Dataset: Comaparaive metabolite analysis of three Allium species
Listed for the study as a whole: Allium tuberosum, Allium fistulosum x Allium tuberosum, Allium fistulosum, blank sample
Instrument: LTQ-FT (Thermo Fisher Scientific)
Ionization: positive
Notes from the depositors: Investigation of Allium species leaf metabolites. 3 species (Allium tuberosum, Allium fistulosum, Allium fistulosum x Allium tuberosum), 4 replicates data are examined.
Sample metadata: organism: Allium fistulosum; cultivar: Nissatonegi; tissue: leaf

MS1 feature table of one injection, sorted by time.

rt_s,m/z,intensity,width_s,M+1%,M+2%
1194,943.198,4.4e4,6,-,-
1194,266.232,4.3e4,26,-,-
1194,830.121,4.0e4,8,-,-
1194,1219.432,2.6e4,9,-,-
1194,810.883,2.2e4,11,-,-
1196,241.074,3.1e4,20,-,-
1197,371.206,7.5e4,8,-,-
1197,389.217,6.1e4,8,-,-
1197,308.000,1.6e4,9,-,-
1197,376.031,1.6e4,23,-,-
1197,810.342,1.5e4,60,-,-
1199,367.196,4.2e4,8,-,-
1199,1495.704,1.9e4,8,-,-
1200,483.198,2.5e4,9,-,-
1202,786.281,7.8e4,11,43,-
1202,616.242,5.7e4,8,-,-
1202,540.612,3.3e4,27,-,-
1204,611.287,4.0e4,29,-,-
1204,1048.606,3.8e4,6,-,-
1204,195.088,3.1e4,70,-,-
1204,337.688,2.4e4,11,-,-
1205,1456.860,9.9e4,9,-,-
1205,1456.659,9.9e4,8,-,-
1205,1456.459,4.7e4,11,117,-
1205,1048.750,3.1e4,9,-,-
1205,198.185,2.2e4,36,-,-
1207,224.012,7.7e4,32,-,-
1207,1457.259,7.3e4,11,-,-
1207,1223.370,5.1e4,6,-,-
1207,142.097,4.9e4,28,-,-
1207,1048.462,4.9e4,8,-,-
1207,949.224,3.6e4,12,-,-
1207,1456.257,3.3e4,8,-,-
1207,537.149,2.6e4,40,-,-
1207,1048.890,2.3e4,8,-,-
1207,249.207,1.5e4,11,-,-
1208,309.191,4.1e4,11,-,-
1208,1223.204,3.2e4,8,-,-
1210,609.261,4.4e4,29,-,-
1210,850.323,3.1e4,6,-,-
1211,394.110,5.7e4,9,-,-
1211,537.208,3.7e4,9,-,-
1213,540.946,2.6e4,15,-,-
1213,302.020,2.5e4,33,-,-
1213,347.206,2.1e4,13,-,-
1213,227.983,1.5e4,40,-,-
1214,224.012,8.0e4,20,-,-
1214,266.232,3.2e4,9,-,-
1215,376.042,3.3e4,71,-,-
1215,376.028,2.1e4,46,-,-
1217,815.224,3.7e4,6,-,-
1217,693.111,3.4e4,12,-,-
1218,584.271,5.3e4,8,-,-
1218,591.170,5.3e4,18,-,-
1218,656.218,4.9e4,17,-,-
1218,472.123,2.6e4,9,-,-
1218,359.752,1.9e4,11,-,-
1220,566.244,2.2e4,9,-,-
1221,618.257,3.4e4,8,-,-
1221,357.061,2.7e4,36,-,-
1221,549.218,2.1e4,6,-,-
1223,236.184,3.6e4,36,-,-
1223,539.626,1.7e4,13,-,-
1225,554.176,2.4e4,69,-,-
1225,261.562,2.4e4,7,-,-
1225,419.190,1.5e4,7,-,-
1225,309.998,1.3e4,15,-,-
1226,266.232,4.0e4,50,-,-
1226,1120.727,1.5e4,90,-,-
1228,472.124,3.0e4,9,-,-
1230,367.232,7.6e4,10,-,-
1230,382.029,1.9e4,62,-,-
1231,323.073,2.7e4,10,-,-
1233,365.217,2.8e4,14,-,-
1235,382.243,2.2e4,10,-,-
1237,418.079,7.8e4,10,-,-
1237,503.191,5.2e4,8,-,-
1237,241.074,2.9e4,54,-,-
1237,542.093,2.7e4,8,-,-
1237,340.160,2.5e4,12,-,-
1237,1103.702,1.4e4,14,-,-
1238,528.150,3.7e4,10,-,-
1240,333.103,1.8e4,34,-,-
1242,653.171,1.1e5,10,37,-
1242,224.012,7.6e4,13,-,-
1243,667.150,9.2e4,10,-,-
1243,558.920,2.0e4,32,-,-
1245,1163.440,5.3e4,8,59,-
1245,142.097,5.2e4,20,-,-
1245,609.310,1.5e4,36,-,-
1246,350.217,9.7e4,8,-,-
1246,367.233,5.4e4,8,-,-
1246,315.180,5.4e4,6,-,-
1246,433.115,5.2e4,6,-,-
1246,333.191,4.4e4,8,-,-
1246,470.094,3.2e4,20,-,-
1246,470.120,2.7e4,8,-,-
1246,224.186,2.1e4,76,-,-
1248,453.233,6.8e4,8,-,-
1248,326.181,2.8e4,7,-,-
